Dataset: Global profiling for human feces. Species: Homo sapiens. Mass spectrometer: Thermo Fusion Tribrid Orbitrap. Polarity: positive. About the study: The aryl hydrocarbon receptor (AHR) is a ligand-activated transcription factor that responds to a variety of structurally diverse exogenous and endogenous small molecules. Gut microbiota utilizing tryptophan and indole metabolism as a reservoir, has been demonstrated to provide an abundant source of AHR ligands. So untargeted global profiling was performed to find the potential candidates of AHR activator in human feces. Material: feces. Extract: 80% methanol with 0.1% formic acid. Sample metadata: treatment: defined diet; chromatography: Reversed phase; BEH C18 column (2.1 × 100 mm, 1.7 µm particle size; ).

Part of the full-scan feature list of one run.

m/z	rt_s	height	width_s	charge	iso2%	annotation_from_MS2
211.133	542	2.1e6	6	1	-	C12H19O3+
229.143	542	2.0e6	6	1	-	FA 12:2;O2, C12H20O4 [M+H]+
100.076	557	5.3e6	17	-	-
307.202	559	1.5e6	6	1	-
100.076	566	5.4e6	6	-	-
190.126	568	1.7e6	7	1	4	C9H20NOS+
100.076	570	4.6e6	7	-	-
100.076	580	4.8e6	3	-	-
100.076	585	4.9e6	7	-	-
430.270	587	1.5e6	11	1	3
100.076	596	4.6e6	6	-	-
100.076	601	4.8e6	7	-	-
613.360	612	1.8e6	6	1	8
100.076	623	4.7e6	26	-	-
100.076	628	4.3e6	7	-	-
265.180	635	1.5e6	6	1	-	C16H25O3+
100.076	644	4.5e6	5	-	-
100.076	660	4.2e6	3	-	-
100.076	661	4.4e6	3	-	-
379.296	661	2.1e6	13	1	3	C22H39N2O3+
100.076	667	4.3e6	8	-	-
100.076	673	4.4e6	7	-	-
100.076	677	3.8e6	8	-	-
100.076	687	4.6e6	23	-	-
124.040	687	2.7e6	13	-	-	C6H6NO2+
86.097	700	1.5e6	149	-	-	C5H12N+
100.076	701	4.6e6	43	-	-
124.039	704	2.8e6	115	-	-	C6H6NO2+
130.086	719	2.0e6	149	-	-	C6H12NO2+
391.284	726	2.1e6	5	1	-
355.263	726	1.5e6	5	1	-
373.274	726	1.5e6	5	1	-
376.259	742	1.2e7	6	1	2
393.286	742	3.1e6	6	1	3
100.076	742	2.9e6	5	-	-
355.263	754	1.3e7	5	1	3	C24H35O2+
391.284	754	1.0e7	5	1	-
373.274	754	7.9e6	5	1	3
309.258	754	4.3e6	4	1	-
337.252	754	1.8e6	7	1	-
371.258	757	4.9e6	5	1	-	C24H35O3+
389.269	757	1.5e6	5	1	-	C24H37O4+
357.279	785	3.5e6	5	1	3
99.512	792	2.3e6	98	-	-
100.076	800	3.0e6	6	-	-
90.507	801	3.4e6	83	-	-
100.076	802	2.9e6	4	-	-
90.507	808	3.5e6	12	-	-
100.076	810	2.9e6	23	-	-
124.040	810	2.2e6	25	-	-	C6H6NO2+
90.507	821	4.0e6	13	-	-
90.507	828	4.1e6	5	-	-
100.076	828	2.0e6	6	-	-
91.505	828	1.7e6	7	-	-
124.040	828	1.4e6	6	-	-	C6H6NO2+
100.076	832	2.1e6	5	-	-
90.507	834	4.2e6	17	-	-
91.505	834	1.7e6	10	-	-
100.076	836	2.1e6	10	-	-
90.507	838	4.4e6	5	-	-
99.513	838	1.4e6	8	-	-
124.039	841	1.5e6	7	-	-	C6H6NO2+
99.512	844	1.4e6	22	-	-
91.505	846	1.8e6	11	-	-
90.507	847	4.4e6	7	-	-
100.076	848	2.1e6	9	-	-
124.039	849	1.5e6	16	-	-	C6H6NO2+
100.076	850	2.1e6	6	-	-
100.076	855	2.1e6	8	-	-
90.507	858	4.3e6	11	-	-
90.507	860	4.1e6	5	-	-
91.505	860	1.6e6	3	-	-
90.507	861	4.2e6	4	-	-
100.076	861	2.0e6	3	-	-
90.507	863	4.2e6	7	-	-
100.076	863	2.0e6	7	-	-
91.505	866	1.7e6	14	-	-
90.507	869	4.2e6	4	-	-
100.076	873	2.1e6	8	-	-
99.512	873	1.4e6	15	-	-
100.076	875	1.9e6	4	-	-
90.507	876	4.2e6	3	-	-
100.076	876	2.1e6	3	-	-
124.039	876	1.5e6	3	-	-	C6H6NO2+
100.076	880	2.1e6	4	-	-
90.507	881	4.3e6	6	-	-
100.076	881	2.0e6	6	-	-
91.505	881	1.7e6	6	-	-
124.040	882	1.5e6	6	-	-	C6H6NO2+
91.505	883	1.7e6	4	-	-
90.507	884	4.2e6	11	-	-
91.505	887	1.7e6	10	-	-
100.076	891	2.6e6	13	-	-
99.512	891	2.5e6	13	-	-
124.039	891	2.0e6	11	-	-	C6H6NO2+
118.086	891	1.6e6	14	-	-
130.086	891	1.6e6	13	-	-	C6H12NO2+
90.507	893	4.1e6	4	-	-
91.505	894	1.7e6	9	-	-
100.076	895	2.0e6	7	-	-
